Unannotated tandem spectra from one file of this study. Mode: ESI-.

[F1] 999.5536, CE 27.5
# abundant [>40%]
197.118 / 309.207
# less abundant [10-40%]
71.013 / 291.197 / 397.135 / 415.146
# low abundance [<10%]
85.028 / 87.008 / 89.023 / 96.959 / 97.028 / 101.023 / 111.080 / 113.023 / 125.023 / 169.123 / 179.056 / 211.133 / 235.082 / 263.201 / 310.210 / 707.349

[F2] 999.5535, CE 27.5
# abundant [>40%]
197.118 / 309.207
# less abundant [10-40%]
71.013 / 89.023 / 291.197 / 397.135 / 415.145
# low abundance [<10%]
85.028 / 87.008 / 96.959 / 97.028 / 101.023 / 111.080 / 113.023 / 119.034 / 125.023 / 169.123 / 179.055 / 211.133 / 235.082 / 310.211 / 707.348

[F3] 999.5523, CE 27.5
# abundant [>40%]
291.196
# less abundant [10-40%]
71.012 / 89.023 / 101.023 / 111.080 / 293.212 / 397.135
# low abundance [<10%]
85.028 / 87.007 / 96.959 / 97.028 / 113.023 / 116.927 / 119.034 / 125.023 / 179.055 / 195.138 / 235.082 / 289.181 / 292.199 / 307.191 / 415.145

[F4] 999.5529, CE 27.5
# abundant [>40%]
96.959 / 291.197 / 309.207
# less abundant [10-40%]
71.012 / 89.023 / 101.023 / 111.080 / 113.023 / 197.118 / 289.181 / 293.212 / 307.191 / 397.135 / 415.146
# low abundance [<10%]
87.008 / 97.028 / 119.034 / 125.024 / 161.045 / 179.055 / 195.138 / 209.118

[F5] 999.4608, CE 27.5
# abundant [>40%]
613.266
# less abundant [10-40%]
96.959 / 386.151 / 473.196 / 999.463
# low abundance [<10%]
71.012 / 85.028 / 122.060 / 149.023 / 223.061 / 264.089 / 265.099 / 370.117 / 372.134 / 398.149 / 400.166 / 414.182 / 418.178 / 426.146 / 581.243 / 595.256 / 614.269

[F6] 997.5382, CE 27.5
# abundant [>40%]
197.118 / 289.181 / 307.192 / 309.207 / 397.135
# less abundant [10-40%]
71.013 / 89.023 / 101.023 / 111.080 / 113.023 / 209.118 / 211.133 / 245.191 / 291.197 / 293.213 / 415.146
# low abundance [<10%]
85.028 / 96.959 / 97.028 / 125.023 / 163.112 / 235.082

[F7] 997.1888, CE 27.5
# abundant [>40%]
271.025 / 300.027 / 505.098
# less abundant [10-40%]
255.030 / 301.035
# low abundance [<10%]
107.013 / 108.021 / 121.028 / 151.003 / 163.003 / 178.998 / 227.034 / 243.029 / 254.021 / 272.029 / 284.033 / 285.040 / 299.020 / 302.038 / 447.092 / 463.087 / 506.102

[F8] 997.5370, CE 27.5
# abundant [>40%]
197.118 / 289.181 / 307.191 / 309.207
# less abundant [10-40%]
71.012 / 89.023 / 101.023 / 209.118 / 291.197 / 397.135 / 415.146
# low abundance [<10%]
96.959 / 97.028 / 111.080 / 113.023 / 125.023 / 169.122 / 191.144 / 211.134 / 235.082 / 245.190 / 263.201

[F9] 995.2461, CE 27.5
# abundant [>40%]
108.021 / 152.011 / 153.018 / 521.130 / 589.120
# less abundant [10-40%]
109.029 / 149.024 / 164.047 / 175.003 / 177.019 / 190.026 / 191.034 / 205.050 / 223.061 / 545.129
# low abundance [<10%]
91.018 / 125.023 / 135.008 / 176.011 / 297.062 / 522.133 / 590.123

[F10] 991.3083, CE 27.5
# abundant [>40%]
125.023 / 168.006 / 331.067
# less abundant [10-40%]
109.028 / 124.016 / 149.995 / 152.011 / 153.018 / 315.072 / 399.057 / 991.300
# low abundance [<10%]
71.012 / 96.959 / 108.020 / 123.008 / 135.008 / 137.023 / 149.024 / 164.047 / 169.013 / 313.056 / 429.104

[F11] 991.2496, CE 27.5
# abundant [>40%]
285.040 / 515.083
# less abundant [10-40%]
284.033 / 447.093
# low abundance [<10%]
71.012 / 85.028 / 96.959 / 107.013 / 109.028 / 121.028 / 125.024 / 133.028 / 134.036 / 149.023 / 151.002 / 153.019 / 164.047 / 175.039 / 223.061 / 286.044 / 448.097 / 516.085

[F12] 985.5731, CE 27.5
# abundant [>40%]
327.217
# less abundant [10-40%]
171.102 / 211.133 / 277.217 / 309.207 / 397.135 / 415.145
# low abundance [<10%]
71.012 / 85.028 / 89.023 / 97.028 / 101.023 / 113.023 / 125.023 / 137.096 / 179.055 / 229.144 / 235.082 / 291.196 / 328.221 / 707.348 / 725.359

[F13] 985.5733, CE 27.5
# abundant [>40%]
327.217 / 397.135
# less abundant [10-40%]
71.012 / 89.023 / 101.023 / 171.102 / 277.217 / 415.145
# low abundance [<10%]
85.028 / 97.028 / 113.023 / 119.034 / 125.023 / 179.055 / 211.133 / 229.144 / 235.082 / 309.207 / 328.221 / 675.360 / 707.349 / 725.358

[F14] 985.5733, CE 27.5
# abundant [>40%]
309.207
# less abundant [10-40%]
291.197 / 397.135
# low abundance [<10%]
71.013 / 89.023 / 101.023 / 111.080 / 125.023 / 153.128 / 167.107 / 179.143 / 181.123 / 197.118 / 207.138 / 209.154 / 215.128 / 235.081 / 247.206 / 273.186 / 277.217 / 310.211 / 415.146

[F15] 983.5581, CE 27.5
# abundant [>40%]
71.012 / 277.217 / 289.181 / 307.191
# less abundant [10-40%]
85.028 / 87.007 / 89.023 / 101.023 / 113.023 / 125.023 / 125.096 / 185.117 / 191.143 / 209.118 / 245.190 / 397.135 / 415.145
# low abundance [<10%]
97.028 / 119.034 / 179.055 / 227.129 / 235.081

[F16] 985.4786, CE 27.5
# abundant [>40%]
96.959 / 209.118 / 309.207 / 397.134 / 985.477
# less abundant [10-40%]
71.013 / 89.023 / 101.023 / 113.023 / 116.927 / 197.118 / 211.133 / 227.128 / 291.197 / 415.146 / 607.261 / 689.337 / 707.347 / 899.469
# low abundance [<10%]
87.007 / 121.029 / 379.125

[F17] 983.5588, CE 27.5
# abundant [>40%]
291.197 / 293.212
# less abundant [10-40%]
71.013 / 89.023 / 101.023 / 195.138 / 397.135 / 415.146
# low abundance [<10%]
85.028 / 87.007 / 111.080 / 113.023 / 119.034 / 125.023 / 161.045 / 179.055 / 223.134 / 235.082 / 275.201 / 292.200 / 294.215 / 325.201

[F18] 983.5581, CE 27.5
# abundant [>40%]
197.118 / 293.212 / 309.207
# less abundant [10-40%]
71.012 / 89.023 / 96.959 / 101.023 / 111.080 / 291.197 / 397.135 / 415.145
# low abundance [<10%]
85.028 / 87.007 / 113.023 / 119.034 / 125.023 / 195.138 / 211.133 / 223.134 / 275.203 / 294.215 / 310.211

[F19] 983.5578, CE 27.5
# abundant [>40%]
293.212 / 309.207
# less abundant [10-40%]
71.013 / 89.023 / 101.023 / 197.117 / 291.197 / 397.135 / 415.146
# low abundance [<10%]
85.028 / 96.959 / 97.028 / 111.080 / 113.023 / 125.023 / 179.055 / 195.138 / 211.133 / 223.133 / 235.082 / 275.202 / 294.215

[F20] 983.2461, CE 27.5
# abundant [>40%]
284.033 / 285.040 / 447.093
# less abundant [10-40%]
190.026 / 205.050 / 491.157 / 535.145
# low abundance [<10%]
71.013 / 85.028 / 122.036 / 133.028 / 149.023 / 151.003 / 164.047 / 175.003 / 191.055 / 223.060 / 256.038 / 286.044 / 329.103 / 367.103 / 448.098

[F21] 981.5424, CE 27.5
# abundant [>40%]
289.181 / 293.212
# less abundant [10-40%]
71.013 / 89.023 / 397.135 / 415.145
# low abundance [<10%]
87.007 / 96.959 / 101.023 / 109.065 / 113.023 / 125.024 / 179.055 / 195.138 / 223.133 / 235.081 / 245.190 / 275.201 / 290.185 / 294.216 / 307.192 / 687.320

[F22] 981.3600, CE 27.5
# abundant [>40%]
293.045 / 577.156
# less abundant [10-40%]
403.197 / 413.087
# low abundance [<10%]
71.013 / 85.028 / 89.023 / 101.023 / 117.033 / 154.014 / 173.024 / 175.003 / 223.134 / 269.045 / 281.045 / 283.061 / 294.049 / 311.056 / 323.055 / 341.066 / 414.090 / 578.159

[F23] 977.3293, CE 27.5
# abundant [>40%]
125.023 / 168.005 / 331.067
# less abundant [10-40%]
124.016 / 149.995 / 399.057 / 977.325
# low abundance [<10%]
69.033 / 71.012 / 96.959 / 97.028 / 108.020 / 109.029 / 123.008 / 137.023 / 149.023 / 151.003 / 153.018 / 164.047 / 169.013 / 313.056 / 332.070

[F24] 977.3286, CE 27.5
# abundant [>40%]
125.023 / 168.005 / 331.067
# less abundant [10-40%]
124.016 / 149.995 / 399.056 / 977.326
# low abundance [<10%]
71.012 / 96.959 / 97.028 / 109.028 / 123.008 / 137.023 / 149.023 / 151.003 / 153.018 / 164.047 / 169.013 / 190.027 / 223.060 / 313.056 / 332.070

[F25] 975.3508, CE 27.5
# abundant [>40%]
149.995 / 168.005 / 975.351
# less abundant [10-40%]
95.013 / 123.008 / 124.016 / 125.023 / 166.998 / 169.013 / 838.265 / 943.323
# low abundance [<10%]
71.013 / 96.959 / 108.020 / 109.029 / 137.023 / 149.024 / 151.003 / 152.010 / 153.019 / 331.067 / 852.281

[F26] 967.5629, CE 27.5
# abundant [>40%]
277.217 / 291.196
# less abundant [10-40%]
71.012 / 89.023 / 101.023 / 113.023 / 397.135
# low abundance [<10%]
73.028 / 85.028 / 87.008 / 97.028 / 111.080 / 119.034 / 125.023 / 143.034 / 161.045 / 179.055 / 195.138 / 235.081 / 278.221 / 292.200 / 415.145

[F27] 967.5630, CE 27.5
# abundant [>40%]
277.217 / 291.196
# less abundant [10-40%]
71.013 / 89.023 / 101.023 / 397.135 / 415.145
# low abundance [<10%]
73.028 / 85.028 / 87.008 / 97.028 / 111.080 / 113.023 / 119.034 / 125.023 / 161.045 / 179.055 / 195.138 / 235.082 / 278.220 / 292.199 / 379.124

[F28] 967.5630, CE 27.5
# abundant [>40%]
277.217 / 397.135
# less abundant [10-40%]
71.013 / 89.023 / 101.023 / 235.082 / 291.197 / 415.145
# low abundance [<10%]
85.028 / 87.007 / 96.959 / 97.028 / 113.023 / 119.034 / 125.023 / 143.034 / 161.045 / 165.128 / 179.055 / 247.206 / 305.087 / 398.139

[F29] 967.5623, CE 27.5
# abundant [>40%]
197.117 / 277.217 / 309.207 / 397.134
# less abundant [10-40%]
71.012 / 89.023 / 101.023 / 291.196 / 415.145
# low abundance [<10%]
85.028 / 87.008 / 97.028 / 111.080 / 113.023 / 119.034 / 125.023 / 161.044 / 169.122 / 179.055 / 211.133 / 235.082 / 310.210

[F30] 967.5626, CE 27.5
# abundant [>40%]
197.117 / 277.217 / 309.207 / 397.135
# less abundant [10-40%]
71.012 / 89.023 / 101.023 / 291.196 / 415.145
# low abundance [<10%]
85.028 / 87.007 / 97.028 / 111.080 / 113.023 / 119.034 / 125.023 / 143.034 / 161.045 / 179.055 / 211.133 / 235.082 / 310.211

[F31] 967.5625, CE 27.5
# abundant [>40%]
277.217 / 309.207 / 397.134
# less abundant [10-40%]
71.012 / 89.023 / 101.023 / 291.196 / 415.145
# low abundance [<10%]
85.028 / 87.007 / 97.028 / 113.023 / 119.034 / 125.023 / 161.044 / 165.127 / 171.102 / 179.055 / 197.117 / 235.082 / 310.210 / 379.124

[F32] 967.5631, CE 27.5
# abundant [>40%]
293.212
# less abundant [10-40%]
397.135
# low abundance [<10%]
71.013 / 85.028 / 87.008 / 89.023 / 97.028 / 101.023 / 113.023 / 119.034 / 125.023 / 161.044 / 179.055 / 195.138 / 223.133 / 235.082 / 256.131 / 275.201 / 294.216 / 415.146 / 569.419 / 691.355

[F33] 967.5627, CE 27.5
# abundant [>40%]
211.133 / 277.217 / 291.196 / 397.135
# less abundant [10-40%]
71.012 / 89.023 / 101.023 / 113.023 / 125.024 / 379.124 / 415.145
# low abundance [<10%]
85.028 / 87.008 / 96.959 / 119.034 / 161.044 / 171.102 / 179.055 / 185.117 / 235.082 / 278.220 / 309.207

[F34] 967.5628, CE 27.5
# abundant [>40%]
277.217 / 309.207
# less abundant [10-40%]
71.012 / 89.023 / 97.028 / 101.023 / 291.197 / 397.135 / 415.146
# low abundance [<10%]
85.028 / 87.007 / 113.023 / 119.034 / 125.023 / 161.044 / 165.128 / 171.102 / 179.055 / 197.117 / 235.082 / 310.211 / 379.124

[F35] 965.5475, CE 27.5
# abundant [>40%]
277.217 / 289.181 / 397.135
# less abundant [10-40%]
71.012 / 89.023 / 101.023 / 415.145
# low abundance [<10%]
85.028 / 87.007 / 97.028 / 109.065 / 113.023 / 119.034 / 125.023 / 143.034 / 161.045 / 179.055 / 235.082 / 245.191 / 290.184 / 307.191 / 379.125

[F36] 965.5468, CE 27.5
# abundant [>40%]
291.196 / 293.212
# less abundant [10-40%]
71.012 / 89.023 / 101.023 / 195.138 / 397.135 / 415.145
# low abundance [<10%]
85.028 / 87.007 / 111.080 / 113.023 / 119.034 / 125.023 / 161.045 / 179.055 / 223.133 / 235.082 / 275.201 / 292.200 / 294.214 / 689.340

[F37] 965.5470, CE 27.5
# abundant [>40%]
277.217 / 289.181
# less abundant [10-40%]
71.012 / 89.023 / 101.023 / 397.135
# low abundance [<10%]
85.028 / 87.007 / 109.065 / 111.044 / 113.023 / 119.034 / 125.023 / 161.045 / 179.055 / 235.082 / 245.191 / 278.220 / 290.184 / 307.191 / 379.124 / 415.145

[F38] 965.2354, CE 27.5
# abundant [>40%]
108.020 / 152.010 / 153.018 / 175.039 / 491.119 / 559.109
# less abundant [10-40%]
96.959 / 109.028 / 134.036 / 160.016 / 161.023 / 177.018 / 193.050 / 515.120
# low abundance [<10%]
71.013 / 125.023 / 132.021 / 133.029 / 135.008 / 315.074 / 492.122 / 560.114

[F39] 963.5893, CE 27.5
# abundant [>40%]
327.217 / 397.135
# less abundant [10-40%]
71.012 / 85.028 / 89.023 / 101.023 / 171.102 / 255.233 / 415.146
# low abundance [<10%]
87.007 / 97.028 / 113.023 / 119.034 / 125.023 / 179.055 / 211.133 / 229.144 / 235.082 / 309.207 / 328.221 / 653.373 / 707.350

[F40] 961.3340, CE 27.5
# abundant [>40%]
108.021 / 152.011 / 315.072
# less abundant [10-40%]
109.028 / 137.023 / 153.018 / 177.019 / 339.072 / 383.062 / 401.072
# low abundance [<10%]
71.013 / 85.028 / 93.033 / 96.959 / 101.023 / 113.023 / 135.008 / 149.024 / 190.027 / 205.050 / 316.076 / 961.326

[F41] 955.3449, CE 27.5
# abundant [>40%]
429.103
# less abundant [10-40%]
71.012 / 85.028 / 91.018 / 101.023 / 109.028 / 113.023 / 135.008 / 153.018 / 161.045 / 331.176 / 373.186
# low abundance [<10%]
73.028 / 83.013 / 89.023 / 95.013 / 99.008 / 121.029 / 137.023 / 159.029 / 205.051 / 430.107

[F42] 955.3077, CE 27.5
# abundant [>40%]
284.032 / 299.056 / 607.166
# less abundant [10-40%]
71.012 / 73.028 / 101.023 / 255.029 / 283.025 / 608.169
# low abundance [<10%]
83.013 / 85.028 / 89.023 / 113.023 / 119.034 / 131.034 / 143.034 / 149.044 / 161.045 / 285.038 / 297.040 / 298.048 / 300.060

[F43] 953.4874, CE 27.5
# abundant [>40%]
209.118 / 277.217 / 397.135
# less abundant [10-40%]
71.013 / 89.023 / 96.959 / 116.927 / 227.128 / 379.123 / 589.250 / 953.496
# low abundance [<10%]
99.925 / 101.023 / 113.023 / 119.034 / 125.023 / 129.018 / 179.055 / 235.081 / 323.098 / 415.145 / 607.261

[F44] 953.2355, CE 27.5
# abundant [>40%]
269.045
# less abundant [10-40%]
268.038 / 273.077 / 473.108
# low abundance [<10%]
93.033 / 107.013 / 117.033 / 123.044 / 125.023 / 149.023 / 151.003 / 159.044 / 167.034 / 225.055 / 249.061 / 270.049 / 311.056 / 435.129 / 435.187 / 474.113

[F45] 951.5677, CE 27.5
# abundant [>40%]
277.217 / 293.212 / 397.135
# less abundant [10-40%]
71.013 / 89.023 / 101.023 / 415.145
# low abundance [<10%]
85.028 / 87.007 / 97.028 / 113.023 / 119.034 / 125.023 / 161.045 / 179.055 / 195.138 / 223.134 / 235.081 / 275.202 / 294.215 / 379.125 / 398.138

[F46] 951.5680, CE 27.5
# abundant [>40%]
277.217 / 293.212
# less abundant [10-40%]
71.013 / 89.023 / 101.023 / 397.135 / 415.145
# low abundance [<10%]
85.028 / 87.007 / 113.023 / 119.034 / 125.023 / 143.034 / 161.045 / 179.055 / 195.138 / 223.134 / 235.082 / 275.202 / 278.221 / 294.216 / 379.122

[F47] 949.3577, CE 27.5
# abundant [>40%]
141.041 / 303.094
# less abundant [10-40%]
99.019 / 140.033 / 149.023 / 164.047 / 190.026 / 205.050 / 223.061 / 371.084 / 577.265
# low abundance [<10%]
71.012 / 96.959 / 111.019 / 121.028 / 139.025 / 153.018 / 175.003 / 269.046 / 645.257 / 743.295 / 949.351

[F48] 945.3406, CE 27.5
# abundant [>40%]
124.016 / 125.023 / 149.995 / 168.005 / 913.315 / 945.341
# less abundant [10-40%]
95.013 / 123.008 / 137.023 / 166.998 / 169.013 / 914.315
# low abundance [<10%]
109.028 / 151.003 / 153.018 / 181.013 / 265.098 / 278.106 / 293.130 / 331.068 / 385.077 / 651.184

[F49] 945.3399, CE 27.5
# abundant [>40%]
124.016 / 125.023 / 149.995 / 168.005 / 945.339
# less abundant [10-40%]
95.013 / 109.028 / 123.008 / 137.023 / 153.018 / 169.013 / 331.067 / 683.208
# low abundance [<10%]
96.959 / 134.036 / 151.003 / 166.998 / 265.097 / 285.041 / 293.129 / 385.076 / 913.314

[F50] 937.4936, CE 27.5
# abundant [>40%]
116.927
# less abundant [10-40%]
99.925 / 211.133 / 277.217 / 397.135 / 937.490
# low abundance [<10%]
69.880 / 69.884 / 71.013 / 89.023 / 101.023 / 113.023 / 116.971 / 117.927 / 125.023 / 161.044 / 209.119 / 379.125 / 415.150 / 591.269 / 609.275 / 869.488

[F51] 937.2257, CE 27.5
# abundant [>40%]
125.023 / 168.005 / 331.067
# less abundant [10-40%]
109.028 / 124.016 / 149.995 / 153.018 / 313.056 / 399.057 / 937.221
# low abundance [<10%]
71.012 / 96.959 / 97.028 / 123.008 / 135.008 / 137.024 / 151.003 / 169.013 / 243.031 / 332.071 / 429.103 / 829.167

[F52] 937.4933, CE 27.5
# abundant [>40%]
211.133 / 277.217 / 397.135 / 937.494
# less abundant [10-40%]
71.012 / 89.023 / 101.023 / 116.927 / 379.123 / 415.146 / 591.267
# low abundance [<10%]
87.007 / 113.023 / 119.033 / 179.054 / 235.082 / 398.136 / 562.341 / 609.285 / 620.823 / 657.357 / 675.360

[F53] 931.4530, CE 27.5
# abundant [>40%]
115.003 / 175.024 / 197.118 / 813.427
# less abundant [10-40%]
71.012 / 72.992 / 75.007 / 85.028 / 87.007 / 89.023 / 96.959 / 101.023 / 171.102 / 209.118 / 291.196 / 309.207 / 931.453
# low abundance [<10%]
113.023 / 211.133 / 225.112 / 253.092 / 814.435

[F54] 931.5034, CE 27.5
# abundant [>40%]
209.118 / 255.233 / 397.136 / 931.506
# less abundant [10-40%]
71.013 / 89.023 / 101.023 / 227.129 / 229.285 / 379.125 / 415.147 / 635.370 / 653.374
# low abundance [<10%]
83.049 / 86.868 / 113.024 / 143.159 / 189.232 / 240.795 / 277.219 / 359.988 / 781.988

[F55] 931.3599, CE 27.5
# abundant [>40%]
134.036 / 160.016 / 175.039 / 193.050 / 563.249 / 931.358
# less abundant [10-40%]
71.012 / 93.033 / 132.021 / 137.023 / 149.023 / 149.060 / 164.047 / 175.003 / 178.026 / 190.026 / 205.050 / 223.061 / 367.103 / 561.160
# low abundance [<10%]
153.018 / 167.034

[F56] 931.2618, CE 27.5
# abundant [>40%]
271.025 / 300.027 / 323.125 / 463.088
# less abundant [10-40%]
161.071 / 189.066 / 203.082 / 255.029 / 301.034 / 305.114 / 365.136 / 464.091 / 467.165
# low abundance [<10%]
85.028 / 99.044 / 151.003 / 173.045 / 175.087 / 191.055 / 229.098 / 324.126 / 465.093

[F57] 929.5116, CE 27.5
# abundant [>40%]
211.133 / 277.217 / 397.135
# less abundant [10-40%]
71.013 / 89.023 / 101.023 / 379.124
# low abundance [<10%]
73.028 / 85.028 / 87.008 / 113.023 / 119.034 / 125.023 / 143.034 / 179.055 / 183.138 / 212.137 / 235.082 / 415.146 / 591.265 / 609.277 / 675.357

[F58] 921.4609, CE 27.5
# abundant [>40%]
209.117 / 277.217 / 397.135
# less abundant [10-40%]
71.012 / 89.023 / 101.023 / 227.128 / 379.123 / 415.145 / 921.458
# low abundance [<10%]
87.008 / 113.023 / 125.023 / 143.034 / 179.055 / 210.121 / 235.082 / 278.221 / 323.098 / 398.140 / 607.260 / 675.357

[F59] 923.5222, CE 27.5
# abundant [>40%]
209.117 / 255.233 / 397.134
# less abundant [10-40%]
71.012 / 89.023 / 96.959 / 101.023 / 227.129
# low abundance [<10%]
87.008 / 113.023 / 125.024 / 135.059 / 210.120 / 225.111 / 235.082 / 277.217 / 281.250 / 379.122 / 415.143 / 437.162 / 541.517 / 607.263

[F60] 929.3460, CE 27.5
# abundant [>40%]
153.018
# less abundant [10-40%]
109.028 / 135.008
# low abundance [<10%]
65.038 / 67.018 / 71.012 / 91.018 / 93.033 / 96.959 / 108.021 / 134.036 / 137.023 / 149.023 / 152.011 / 154.022 / 190.026 / 205.050 / 269.046 / 285.040 / 581.239 / 897.320 / 929.339

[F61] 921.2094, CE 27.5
# abundant [>40%]
285.040 / 515.083
# less abundant [10-40%]
284.032 / 447.093
# low abundance [<10%]
71.012 / 85.028 / 96.959 / 109.028 / 133.028 / 134.036 / 135.008 / 149.023 / 151.003 / 153.018 / 160.016 / 175.039 / 199.039 / 286.044 / 327.049 / 448.095 / 471.095 / 516.087

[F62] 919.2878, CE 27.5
# abundant [>40%]
327.051 / 447.093
# less abundant [10-40%]
297.040 / 299.056 / 357.061
# low abundance [<10%]
121.028 / 133.028 / 153.091 / 163.039 / 165.019 / 175.039 / 191.034 / 284.032 / 285.040 / 298.048 / 311.056 / 328.054 / 339.050 / 367.176 / 369.061 / 427.196 / 448.096

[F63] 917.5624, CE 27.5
# abundant [>40%]
293.212
# low abundance [<10%]
71.012 / 87.008 / 96.959 / 171.102 / 195.138 / 211.133 / 223.133 / 256.131 / 275.201 / 277.217 / 294.215 / 397.134 / 623.342

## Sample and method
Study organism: Wisteria sinensis
Mass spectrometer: Q Exactive
Data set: Reference metabolome of Wisteria sinensis, several tissues, redundant spectra removed
